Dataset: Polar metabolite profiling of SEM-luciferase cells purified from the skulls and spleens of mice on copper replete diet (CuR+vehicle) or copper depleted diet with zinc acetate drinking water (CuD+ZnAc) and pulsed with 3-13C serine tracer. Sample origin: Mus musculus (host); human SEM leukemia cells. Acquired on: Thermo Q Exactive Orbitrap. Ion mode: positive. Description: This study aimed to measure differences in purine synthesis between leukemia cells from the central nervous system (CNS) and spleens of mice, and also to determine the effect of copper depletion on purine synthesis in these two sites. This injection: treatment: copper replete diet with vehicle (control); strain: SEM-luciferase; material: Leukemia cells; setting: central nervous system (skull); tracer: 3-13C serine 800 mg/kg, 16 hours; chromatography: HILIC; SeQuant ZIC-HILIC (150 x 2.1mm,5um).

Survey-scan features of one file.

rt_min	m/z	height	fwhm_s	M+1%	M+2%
9.74	320.987	3.7e5	13	-	-
9.74	104.135	2.2e5	20	-	-
9.74	845.411	2.2e5	21	-	-
9.76	902.028	7.9e5	8	-	-
9.76	297.073	2.6e5	15	-	-
9.78	221.074	1.3e6	13	-	-
9.78	133.060	2.4e5	33	-	-
9.78	232.077	2.1e5	13	-	-
9.78	117.073	2.0e5	71	-	-
9.78	180.101	1.6e5	7	-	-
9.80	761.005	1.2e6	7	-	-
9.80	253.098	8.5e5	128	-	-
9.80	522.008	5.5e5	10	-	-
9.80	402.982	4.1e5	10	-	-
9.80	543.990	3.7e5	13	-	-
9.80	858.985	3.2e5	7	-	-
9.80	782.988	3.0e5	8	-	-
9.80	619.984	2.5e5	8	-	-
9.80	158.044	2.4e5	31	-	-
9.80	204.132	2.2e5	16	-	-
9.80	686.973	2.1e5	10	-	-
9.80	248.071	2.1e5	10	-	-
9.80	527.923	1.9e5	22	-	-
9.80	181.060	1.8e5	39	-	-
9.80	226.068	1.8e5	16	-	-
9.80	621.406	1.6e5	9	-	-
9.80	255.200	1.3e5	9	-	-
9.82	235.088	1.5e6	36	-	-
9.82	175.071	9.6e5	29	-	-
9.82	422.956	5.2e5	16	-	-
9.82	502.915	4.7e5	11	-	-
9.82	358.081	3.0e5	20	-	-
9.82	641.966	2.9e5	9	-	-
9.82	148.079	1.8e5	17	-	-
9.82	130.086	1.8e5	22	-	-
9.84	166.085	5.5e5	121	-	-
9.84	545.953	4.2e5	10	-	-
9.84	278.089	3.3e5	13	-	-
9.84	247.123	2.5e5	11	-	-
9.84	71.939	2.0e5	23	-	-
9.84	71.938	1.7e5	60	-	-
9.84	128.034	1.6e5	52	-	-
9.84	206.064	1.6e5	24	-	-
9.84	175.147	1.5e5	13	-	-
9.84	180.065	1.5e5	23	-	-
9.84	643.930	1.5e5	7	-	-
9.84	296.086	1.4e5	13	-	-
9.84	358.351	1.4e5	24	-	-
9.84	150.112	1.3e5	86	-	-
9.84	178.070	1.3e5	29	-	-
9.85	205.033	1.5e6	36	-	-
9.85	185.989	4.3e5	30	-	-
9.85	747.083	2.6e5	9	-	-
9.85	443.917	2.3e5	9	-	-
9.85	204.121	2.1e5	66	-	-
9.85	263.068	2.0e5	21	-	-
9.85	372.026	1.7e5	11	-	-
9.85	708.223	1.6e5	14	-	-
9.85	289.045	1.5e5	36	-	-
9.85	100.075	1.4e5	14	-	-
9.87	844.407	3.8e5	18	-	-
9.87	156.065	2.9e5	134	-	-
9.87	283.957	2.5e5	21	-	-
9.87	173.020	2.4e5	23	-	-
9.87	419.092	2.2e5	16	-	-
9.87	217.079	2.0e5	20	-	-
9.87	134.117	1.9e5	71	-	-
9.87	486.956	1.9e5	11	-	-
9.87	354.995	1.6e5	18	-	-
9.87	339.054	1.3e5	11	-	-
9.87	209.152	1.3e5	10	-	-
9.89	263.080	1.1e6	25	-	-
9.89	146.081	1.1e6	30	-	-
9.89	606.062	7.7e5	11	43	-
9.89	248.081	7.3e5	17	-	-
9.89	104.104	4.7e5	9	-	-
9.89	379.917	4.3e5	13	-	-
9.89	299.958	4.3e5	18	-	-
9.89	402.034	4.0e5	11	-	-
9.89	459.876	3.2e5	10	-	-
9.89	475.066	2.2e5	15	-	-
9.89	174.039	2.0e5	35	-	-
9.89	129.065	1.9e5	43	-	-
9.89	396.177	1.7e5	28	-	-
9.89	361.998	1.4e5	10	-	-
9.89	202.070	1.3e5	8	-	-
9.89	234.104	1.2e5	16	-	-
9.91	160.060	9.0e5	29	-	-
9.91	319.147	4.8e5	13	-	-
9.91	466.067	2.9e5	20	-	-
9.91	227.180	2.4e5	166	-	-
9.91	487.031	1.9e5	9	-	-
9.91	347.058	1.8e5	23	-	-
9.91	335.082	1.7e5	11	-	-
9.91	255.058	1.7e5	15	-	-
9.91	401.896	1.4e5	9	-	-
9.91	245.107	1.1e5	11	-	-
9.93	211.069	1.5e5	13	-	-
9.93	413.371	1.3e5	13	-	-
9.95	617.078	3.1e5	11	-	-
